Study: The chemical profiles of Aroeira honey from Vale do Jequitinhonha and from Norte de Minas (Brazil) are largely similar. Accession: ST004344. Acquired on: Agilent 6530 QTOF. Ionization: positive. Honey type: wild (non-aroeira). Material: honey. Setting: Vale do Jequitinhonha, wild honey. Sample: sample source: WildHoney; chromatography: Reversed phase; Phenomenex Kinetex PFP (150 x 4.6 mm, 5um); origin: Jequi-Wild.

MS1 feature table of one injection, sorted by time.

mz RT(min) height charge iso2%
133.008 3.27 2.3e3 - -
189.008 3.27 2.2e3 - -
205.029 3.27 2.2e3 - -
100.991 3.27 2.1e3 - -
145.009 3.27 2.0e3 - -
173.011 3.27 1.7e3 - -
417.082 3.27 1.3e3 - -
309.049 3.27 1.2e3 - -
126.969 3.27 1.2e3 - -
129.017 3.27 1.0e3 - -
116.992 3.28 1.6e3 - -
235.013 3.28 1.5e3 - -
159.024 3.28 1.1e3 - -
139.025 3.28 1.1e3 - -
304.105 3.29 9.7e2 - -
263.077 3.30 3.7e3 - -
140.987 3.30 2.0e3 - -
443.126 3.30 1.8e3 - -
161.066 3.30 1.6e3 - -
156.103 3.30 1.4e3 - -
287.074 3.30 1.4e3 - -
175.118 3.30 1.2e3 - -
346.063 3.30 1.1e3 - -
150.054 3.30 1.0e3 - -
319.034 3.30 1.0e3 - -
290.123 3.31 1.8e3 - -
338.143 3.31 1.5e3 - -
226.962 3.31 1.3e3 - -
272.116 3.31 1.2e3 - -
481.098 3.31 1.0e3 - -
280.104 3.32 3.9e3 - -
261.096 3.32 2.4e3 - -
329.166 3.32 1.5e3 - -
395.117 3.32 1.3e3 - -
515.079 3.32 9.7e2 - -
381.097 3.33 2.7e3 - -
241.031 3.33 1.5e3 - -
112.955 3.33 1.3e3 - -
149.060 3.33 1.2e3 - -
100.956 3.33 1.2e3 - -
142.948 3.33 9.8e2 - -
325.045 3.33 1.3e3 - -
201.005 3.33 1.3e3 - -
217.000 3.33 1.0e3 - -
129.057 3.33 9.7e2 - -
490.153 3.34 2.8e3 - -
413.157 3.34 2.7e3 - -
230.102 3.34 2.5e3 - -
184.097 3.34 2.5e3 - -
172.096 3.34 1.6e3 - -
326.083 3.34 1.2e3 - -
279.039 3.34 1.2e3 - -
182.997 3.34 1.2e3 - -
129.012 3.34 9.8e2 - -
492.145 3.35 1.1e3 - -
319.102 3.36 2.1e3 - -
140.960 3.36 1.5e3 - -
198.968 3.36 1.2e3 - -
113.035 3.37 2.6e3 - -
252.110 3.37 2.4e3 - -
112.087 3.37 2.4e3 - -
354.137 3.37 2.0e3 - -
493.148 3.37 1.8e3 - -
450.159 3.37 1.4e3 - -
333.111 3.37 1.4e3 - -
185.039 3.37 1.3e3 - -
135.043 3.37 1.3e3 - -
313.090 3.37 1.2e3 - -
423.090 3.37 1.0e3 - -
403.132 3.37 9.8e2 - -
389.104 3.37 9.7e2 - -
288.140 3.37 9.7e2 - -
236.149 3.38 3.9e3 - -
383.145 3.38 3.9e3 1 -
522.219 3.38 3.7e3 1 -
276.095 3.38 3.4e3 - -
198.112 3.38 3.0e3 - -
454.201 3.38 3.0e3 - -
374.180 3.38 2.9e3 - -
382.138 3.38 2.9e3 - -
270.097 3.38 2.6e3 - -
492.134 3.38 2.3e3 - -
160.133 3.38 2.2e3 - -
138.055 3.38 2.1e3 - -
208.059 3.38 2.0e3 - -
123.046 3.38 2.0e3 - -
196.097 3.38 2.0e3 - -
346.114 3.38 2.0e3 - -
231.086 3.38 1.9e3 - -
464.171 3.38 1.9e3 - -
122.061 3.38 1.8e3 - -
376.161 3.38 1.8e3 - -
451.144 3.38 1.8e3 - -
184.061 3.38 1.8e3 - -
300.143 3.38 1.7e3 - -
421.131 3.38 1.7e3 - -
511.161 3.38 1.7e3 - -
486.191 3.38 1.6e3 - -
422.166 3.38 1.6e3 - -
282.123 3.38 1.6e3 - -
